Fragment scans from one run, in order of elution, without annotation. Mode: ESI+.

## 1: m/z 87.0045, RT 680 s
53.0030 (11), 69.0706 (100), 72.9378 (46), 87.0046 (14)

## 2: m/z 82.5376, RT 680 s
53.0030 (5), 53.0393 (6), 55.0550 (100), 56.9656 (8), 62.0245 (2), 71.0298 (13), 72.9377 (3), 80.0582 (10)

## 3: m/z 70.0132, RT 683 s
56.9656 (100), 58.5054 (36), 67.5106 (71)

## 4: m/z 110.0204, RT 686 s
67.0550 (5), 68.0584 (7), 72.9378 (5), 77.9994 (28), 82.0736 (4), 87.0046 (100), 96.0098 (10)

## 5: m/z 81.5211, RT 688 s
53.0030 (3), 53.0394 (14), 56.9656 (100), 65.0393 (3), 70.0132 (2), 79.0548 (56)

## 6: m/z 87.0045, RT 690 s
53.0030 (8), 69.0706 (100), 72.9377 (32), 82.0512 (3), 87.0047 (17)

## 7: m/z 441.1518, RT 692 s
50.0233 (5), 61.9676 (5), 92.0365 (11), 119.0496 (18), 184.0746 (9), 231.0178 (7), 305.1006 (12), 441.1519 (100)

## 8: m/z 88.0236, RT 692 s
56.9655 (32), 70.0657 (100), 70.0816 (13), 86.0069 (22)

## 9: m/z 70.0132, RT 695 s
56.9656 (100), 58.5054 (45), 67.5106 (70)

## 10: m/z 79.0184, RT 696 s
51.0237 (6), 53.0030 (5), 53.0394 (24), 56.9656 (100), 57.9356 (3), 58.5054 (37), 61.0114 (9), 63.9985 (30), 67.5106 (56), 74.9381 (3), 76.5157 (14), 77.0395 (2), 79.0219 (36)

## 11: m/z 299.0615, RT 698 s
57.0344 (5), 57.0707 (9), 62.0607 (8), 65.0441 (5), 71.0862 (10), 85.1019 (7), 95.0860 (5), 281.0534 (14), 299.0619 (100)

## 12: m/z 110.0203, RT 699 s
67.0550 (3), 68.0583 (5), 68.9526 (2), 72.9379 (3), 77.9993 (35), 87.0046 (100), 90.9484 (3), 96.0097 (9)

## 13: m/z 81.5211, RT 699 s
53.0030 (3), 53.0394 (13), 56.9656 (100), 65.0393 (3), 66.0471 (2), 79.0184 (2), 79.0549 (63)

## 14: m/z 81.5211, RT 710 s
53.0030 (4), 53.0394 (14), 54.0346 (2), 56.9656 (100), 65.0393 (3), 66.0472 (2), 79.0185 (3), 79.0549 (56)

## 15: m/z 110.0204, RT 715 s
67.0549 (3), 68.0582 (4), 72.9377 (3), 77.9994 (27), 82.0739 (3), 87.0046 (100), 90.9485 (4), 96.0098 (9)

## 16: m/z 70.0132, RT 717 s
56.9656 (100), 58.5054 (49), 67.5106 (62)

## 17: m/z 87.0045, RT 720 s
53.0030 (10), 56.9656 (4), 58.9616 (5), 69.0706 (100), 72.9378 (44), 77.9993 (4), 87.0047 (17)

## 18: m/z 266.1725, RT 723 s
69.0342 (8), 81.0339 (5), 81.0751 (4), 108.8510 (6), 119.0494 (11), 120.0527 (13), 124.0557 (5), 129.0551 (8), 130.0581 (5), 222.1413 (5), 266.1721 (100)

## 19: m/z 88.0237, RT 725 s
56.9655 (41), 70.0659 (100), 70.0740 (20), 71.0499 (14)

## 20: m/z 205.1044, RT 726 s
75.0266 (12), 84.9603 (2), 93.0371 (7), 177.0731 (100), 205.1046 (68)

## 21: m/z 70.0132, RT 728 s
56.9656 (100), 58.5054 (36), 67.5106 (63)

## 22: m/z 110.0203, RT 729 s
67.0552 (3), 68.0586 (4), 72.9381 (3), 77.9994 (26), 87.0046 (100), 90.9486 (4), 96.0098 (9)

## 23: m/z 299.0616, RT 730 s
57.0706 (8), 95.0865 (6), 123.1173 (7), 281.0525 (22), 299.0619 (100)

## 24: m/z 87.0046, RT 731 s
53.0030 (13), 59.0502 (3), 69.0706 (100), 72.9378 (39), 74.9986 (3), 77.9995 (4), 85.0074 (4), 87.0048 (12)

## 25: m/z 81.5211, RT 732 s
53.0031 (3), 53.0394 (12), 56.9656 (100), 66.0472 (2), 79.0185 (2), 79.0549 (49)

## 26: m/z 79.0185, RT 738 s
51.0237 (4), 51.3251 (3), 53.0030 (8), 53.0394 (33), 55.4135 (3), 55.9352 (3), 56.9656 (100), 57.4047 (3), 57.9356 (5), 58.5054 (43), 61.0114 (13), 62.0189 (3), 63.9985 (48), 67.5106 (75), 72.9382 (3), 74.1838 (3), 74.9382 (6), 76.5158 (23), 77.0135 (3), 77.0392 (6), 79.0218 (49)

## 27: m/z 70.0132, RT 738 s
56.9656 (100), 58.5054 (55), 67.5106 (67)

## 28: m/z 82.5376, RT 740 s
53.0030 (3), 53.0393 (6), 55.0550 (100), 56.9656 (11), 58.9986 (2), 59.0071 (4), 71.0298 (17), 80.0582 (11)

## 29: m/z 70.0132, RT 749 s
56.9656 (100), 58.5054 (46), 67.5106 (66)

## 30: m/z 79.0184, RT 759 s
51.0237 (3), 53.0030 (11), 53.0394 (26), 56.9656 (100), 57.9354 (2), 58.5054 (39), 61.0114 (8), 61.7043 (2), 62.0191 (3), 63.9985 (33), 67.5106 (61), 76.5158 (19), 77.0391 (3), 77.4290 (2), 79.0219 (36)

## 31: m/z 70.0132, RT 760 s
56.9656 (100), 58.5054 (49), 67.5106 (67)

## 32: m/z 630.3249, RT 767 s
86.0606 (13), 104.1072 (2), 278.2481 (19), 296.2585 (100)

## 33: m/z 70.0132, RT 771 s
56.9656 (100), 58.5054 (48), 67.5106 (67)

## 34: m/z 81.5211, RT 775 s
53.0030 (3), 53.0394 (13), 56.9656 (100), 65.0393 (3), 79.0549 (46)

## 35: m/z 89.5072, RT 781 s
55.9352 (8), 60.9585 (5), 71.9299 (13), 72.0815 (5), 72.9378 (58), 74.9982 (10), 77.9994 (34), 87.0046 (100)

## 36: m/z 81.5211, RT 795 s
53.0030 (3), 53.0394 (12), 56.9656 (100), 65.0394 (2), 66.0471 (2), 79.0185 (2), 79.0548 (44)

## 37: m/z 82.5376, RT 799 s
53.0032 (5), 53.0395 (5), 55.0551 (100), 56.9634 (2), 56.9656 (13), 58.9617 (2), 62.0244 (3), 68.0127 (2), 71.0299 (18), 80.0586 (9)

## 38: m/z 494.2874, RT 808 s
81.0707 (3), 86.0606 (30), 95.0858 (3), 97.1013 (2), 98.0606 (4), 184.0736 (5), 257.1748 (4), 304.2634 (49), 322.2742 (100)

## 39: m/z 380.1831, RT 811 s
98.0605 (4), 208.1698 (100), 226.1803 (37), 282.2064 (17), 288.1351 (4), 306.1463 (12), 324.1584 (6), 362.1729 (32), 380.1831 (26)

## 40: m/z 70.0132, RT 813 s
56.9656 (100), 58.5054 (53), 67.5106 (67)

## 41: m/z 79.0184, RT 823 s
51.0238 (6), 53.0030 (11), 53.0394 (25), 56.9656 (100), 57.9356 (3), 58.5054 (41), 61.0114 (9), 62.0194 (3), 63.9986 (36), 67.5106 (66), 68.2253 (3), 74.9382 (4), 76.5157 (14), 77.0390 (7), 79.0219 (41)

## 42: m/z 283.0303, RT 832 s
69.0708 (26), 95.0861 (25), 119.0495 (81), 122.8884 (21), 266.9993 (55), 268.9782 (100)

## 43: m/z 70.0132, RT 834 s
56.9656 (100), 58.5054 (49), 67.5106 (63)

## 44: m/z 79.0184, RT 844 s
51.0238 (4), 53.0030 (12), 53.0394 (33), 56.0827 (3), 56.9656 (100), 57.9355 (7), 58.5054 (36), 61.0115 (10), 62.0189 (3), 63.9985 (47), 65.8582 (3), 67.5106 (50), 67.8139 (3), 74.9384 (5), 76.5158 (25), 77.0391 (5), 79.0218 (43)

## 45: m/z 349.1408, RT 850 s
86.0969 (11), 110.9923 (7), 153.0412 (7), 184.0743 (8), 191.1065 (11), 262.0326 (7), 349.1423 (100)

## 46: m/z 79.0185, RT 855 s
51.0238 (3), 52.5806 (3), 53.0030 (11), 53.0394 (37), 54.2874 (2), 56.9656 (100), 57.9356 (6), 58.5054 (25), 61.0114 (10), 61.1926 (2), 62.0192 (5), 63.5554 (2), 63.9985 (38), 67.5106 (54), 72.9376 (3), 73.2429 (3), 76.5158 (23), 77.0138 (3), 77.0391 (7), 79.0219 (37)

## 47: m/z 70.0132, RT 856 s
56.9656 (100), 58.5054 (39), 67.5106 (74)

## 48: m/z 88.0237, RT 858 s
50.9304 (15), 56.9655 (46), 70.0657 (100), 86.0069 (25)

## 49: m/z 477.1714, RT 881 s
88.1150 (5), 154.9422 (11), 162.9170 (5), 184.0736 (25), 210.9681 (31), 228.9786 (14), 336.2611 (8), 341.1784 (56), 421.1460 (14), 422.8112 (6), 477.1722 (100)

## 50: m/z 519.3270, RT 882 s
60.0815 (2), 86.0969 (7), 104.1074 (2), 124.9999 (3), 184.0734 (100), 185.0771 (27), 341.1786 (4), 477.1717 (10), 478.1756 (3)

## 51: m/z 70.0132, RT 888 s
56.9656 (100), 58.5054 (42), 67.5106 (67), 70.0132 (2)

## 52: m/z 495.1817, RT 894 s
136.9310 (4), 154.9418 (7), 172.9524 (6), 184.0736 (2), 192.9571 (2), 210.9681 (14), 228.9787 (7), 341.1790 (66), 397.2063 (2), 421.1457 (10), 477.1718 (100), 495.1832 (6)

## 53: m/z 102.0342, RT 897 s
56.0585 (3), 56.9656 (100), 60.9586 (4), 61.0081 (2), 70.0132 (19), 74.0610 (4), 79.0185 (38), 84.0895 (5), 88.0237 (11)

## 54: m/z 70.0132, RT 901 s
56.9656 (100), 58.5054 (40), 67.5106 (72)

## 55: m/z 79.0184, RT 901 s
51.0236 (7), 53.0030 (17), 53.0394 (47), 56.9656 (100), 57.9355 (5), 58.5054 (46), 61.0115 (8), 63.9985 (40), 67.5105 (66), 70.0444 (5), 72.9610 (5), 74.9381 (6), 76.5158 (22), 77.0390 (6), 79.0219 (49)

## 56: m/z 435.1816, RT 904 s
86.0969 (8), 123.0547 (3), 136.9309 (18), 154.9417 (35), 172.9523 (37), 184.0731 (17), 190.9621 (7), 192.9585 (14), 210.9681 (34), 228.9574 (4), 228.9783 (25), 246.9885 (3), 248.7818 (3), 324.6898 (3), 343.1914 (4), 345.2091 (3), 361.1458 (6), 379.1561 (15), 389.3339 (4), 417.1689 (21), 435.1821 (100)

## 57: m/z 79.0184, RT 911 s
51.0238 (5), 53.0029 (9), 53.0394 (36), 53.1386 (4), 56.9656 (100), 57.9356 (11), 58.5054 (42), 59.2037 (4), 60.0171 (4), 61.0114 (16), 63.9985 (46), 67.5106 (68), 74.9383 (9), 76.5159 (30), 79.0219 (50)

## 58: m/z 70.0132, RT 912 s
56.9656 (100), 57.9357 (2), 58.5054 (50), 67.5107 (60)

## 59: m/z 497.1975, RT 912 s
136.9313 (5), 154.9418 (9), 172.9523 (7), 184.0735 (5), 192.9584 (3), 210.9682 (14), 228.9788 (7), 343.1945 (66), 361.2057 (4), 399.2207 (2), 423.1602 (8), 479.1874 (100), 497.1971 (8)

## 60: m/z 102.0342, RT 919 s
56.0584 (5), 56.9656 (100), 60.9583 (5), 61.0079 (2), 70.0133 (18), 74.0607 (4), 79.0184 (32), 84.0894 (7), 88.0235 (9), 92.0310 (2)

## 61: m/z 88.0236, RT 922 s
66.9316 (13), 70.0658 (100), 70.0738 (18), 74.9381 (14), 86.0068 (21)

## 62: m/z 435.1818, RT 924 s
62.0381 (2), 77.0833 (2), 86.0970 (3), 136.9310 (17), 154.9416 (29), 156.2022 (2), 172.9523 (24), 184.0736 (9), 190.9632 (4), 192.9576 (10), 210.9683 (42), 228.9787 (25), 246.9899 (3), 343.1946 (3), 361.1463 (9), 379.1552 (11), 397.1649 (3), 417.1692 (23), 435.1822 (100)

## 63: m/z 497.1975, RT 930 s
136.9309 (4), 154.9417 (8), 172.9525 (6), 184.0740 (2), 192.9573 (3), 210.9681 (11), 228.9789 (8), 343.1946 (57), 361.2049 (3), 423.1610 (7), 479.1876 (100), 497.1985 (9)

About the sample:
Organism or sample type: Caenorhabditis elegans
MS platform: Q Exactive HF
Study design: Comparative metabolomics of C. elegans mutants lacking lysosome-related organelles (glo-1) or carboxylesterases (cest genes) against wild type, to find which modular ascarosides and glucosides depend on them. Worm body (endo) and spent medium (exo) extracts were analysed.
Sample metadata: method: MS2 acquisition: top5; material: worm body (endo-metabolome); genotype: glo-1 null mutant
Study: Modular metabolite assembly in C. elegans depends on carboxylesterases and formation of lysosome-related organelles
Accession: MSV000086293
